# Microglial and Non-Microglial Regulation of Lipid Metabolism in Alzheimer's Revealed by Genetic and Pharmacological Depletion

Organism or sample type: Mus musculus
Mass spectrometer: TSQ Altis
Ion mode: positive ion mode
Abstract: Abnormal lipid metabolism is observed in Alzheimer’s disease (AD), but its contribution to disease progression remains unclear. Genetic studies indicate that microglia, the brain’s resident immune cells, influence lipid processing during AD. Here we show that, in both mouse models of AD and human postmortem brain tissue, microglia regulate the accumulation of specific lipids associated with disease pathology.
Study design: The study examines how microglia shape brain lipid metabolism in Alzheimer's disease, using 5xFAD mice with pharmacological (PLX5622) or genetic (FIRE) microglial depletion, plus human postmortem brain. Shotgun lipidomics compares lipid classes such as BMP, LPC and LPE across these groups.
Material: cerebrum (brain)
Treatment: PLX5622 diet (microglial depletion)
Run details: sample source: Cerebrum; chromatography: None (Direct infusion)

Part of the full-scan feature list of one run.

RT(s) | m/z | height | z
95 | 882.1 | 1.5e5 | -
95 | 619.4 | 1.5e5 | -
95 | 870.2 | 2.8e5 | -
95 | 865.9 | 2.0e5 | -
95 | 949.1 | 1.9e5 | -
96 | 908.2 | 2.2e5 | -
96 | 887.0 | 2.1e5 | -
96 | 890.2 | 1.9e5 | -
97 | 925.4 | 3.3e5 | 1
97 | 897.2 | 2.6e5 | -
97 | 919.8 | 2.5e5 | -
97 | 958.1 | 2.2e5 | -
97 | 916.9 | 2.2e5 | -
97 | 901.8 | 1.9e5 | -
97 | 951.6 | 1.9e5 | -
98 | 963.2 | 2.4e5 | -
98 | 689.6 | 2.4e5 | -
98 | 988.4 | 2.2e5 | -
98 | 881.8 | 2.1e5 | -
98 | 622.8 | 1.3e5 | -
99 | 980.7 | 3.0e5 | -
99 | 677.7 | 2.4e5 | -
99 | 624.9 | 1.7e5 | -
99 | 984.1 | 1.6e5 | -
99 | 625.8 | 1.3e5 | -
99 | 651.2 | 3.7e5 | -
99 | 977.6 | 2.2e5 | -
99 | 615.8 | 2.0e5 | -
99 | 671.9 | 1.7e5 | -
100 | 936.2 | 3.4e5 | -
100 | 977.1 | 2.3e5 | -
100 | 967.9 | 1.9e5 | -
100 | 931.4 | 1.9e5 | -
101 | 902.2 | 2.4e5 | -
101 | 954.8 | 2.3e5 | -
101 | 909.0 | 2.3e5 | -
101 | 928.4 | 2.1e5 | -
101 | 636.1 | 1.4e5 | -
102 | 957.8 | 2.2e5 | -
102 | 943.2 | 2.1e5 | -
102 | 637.8 | 1.5e5 | -
103 | 929.9 | 3.3e5 | -
103 | 883.5 | 3.0e5 | -
103 | 864.2 | 2.4e5 | -
103 | 657.2 | 1.5e5 | -
104 | 748.8 | 1.1e6 | -
104 | 993.8 | 2.2e5 | -
104 | 906.1 | 2.1e5 | -
104 | 601.7 | 1.9e5 | -
104 | 659.2 | 1.7e5 | -
105 | 914.6 | 4.1e5 | -
105 | 688.2 | 3.2e5 | -
105 | 714.8 | 2.6e5 | -
105 | 661.8 | 2.0e5 | -
105 | 885.1 | 1.8e5 | -
105 | 641.0 | 1.7e5 | -
105 | 608.6 | 1.0e5 | -
106 | 934.4 | 3.3e5 | -
106 | 899.9 | 2.6e5 | -
106 | 930.9 | 2.3e5 | -
106 | 907.7 | 2.2e5 | -
106 | 922.0 | 2.2e5 | -
106 | 650.2 | 1.6e5 | -
106 | 606.8 | 1.3e5 | -
106 | 643.3 | 1.2e5 | -
107 | 937.8 | 3.1e5 | -
107 | 859.2 | 2.8e5 | -
107 | 948.4 | 2.3e5 | -
107 | 952.8 | 2.0e5 | -
107 | 616.8 | 1.3e5 | -
107 | 950.5 | 3.3e5 | -
107 | 994.8 | 2.5e5 | -
107 | 888.6 | 2.5e5 | -
107 | 968.2 | 2.2e5 | 1
108 | 750.7 | 7.9e5 | -
108 | 896.7 | 3.2e5 | -
108 | 998.0 | 2.4e5 | -
108 | 647.2 | 2.0e5 | -
108 | 668.0 | 1.8e5 | -
109 | 872.3 | 2.5e5 | -
109 | 927.9 | 2.1e5 | -
110 | 729.9 | 4.5e5 | -
110 | 718.0 | 2.6e5 | -
110 | 946.0 | 1.8e5 | -
111 | 732.1 | 4.9e5 | -
111 | 959.2 | 2.5e5 | -
111 | 892.2 | 2.4e5 | -
111 | 941.8 | 2.2e5 | -
111 | 608.2 | 1.7e5 | -
111 | 984.4 | 1.7e5 | -
111 | 862.0 | 2.4e5 | -
112 | 651.5 | 3.0e5 | -
112 | 893.2 | 2.6e5 | -
112 | 887.3 | 2.5e5 | -
112 | 890.2 | 2.2e5 | -
112 | 981.8 | 1.9e5 | -
112 | 612.0 | 1.7e5 | -
112 | 638.6 | 1.7e5 | -
113 | 945.1 | 1.9e5 | -
113 | 671.7 | 1.7e5 | -
113 | 871.1 | 1.7e5 | -
114 | 828.2 | 7.7e5 | -
114 | 880.0 | 2.3e5 | -
114 | 670.9 | 1.9e5 | -
115 | 992.2 | 2.0e5 | -
115 | 923.4 | 2.0e5 | -
115 | 666.5 | 1.5e5 | -
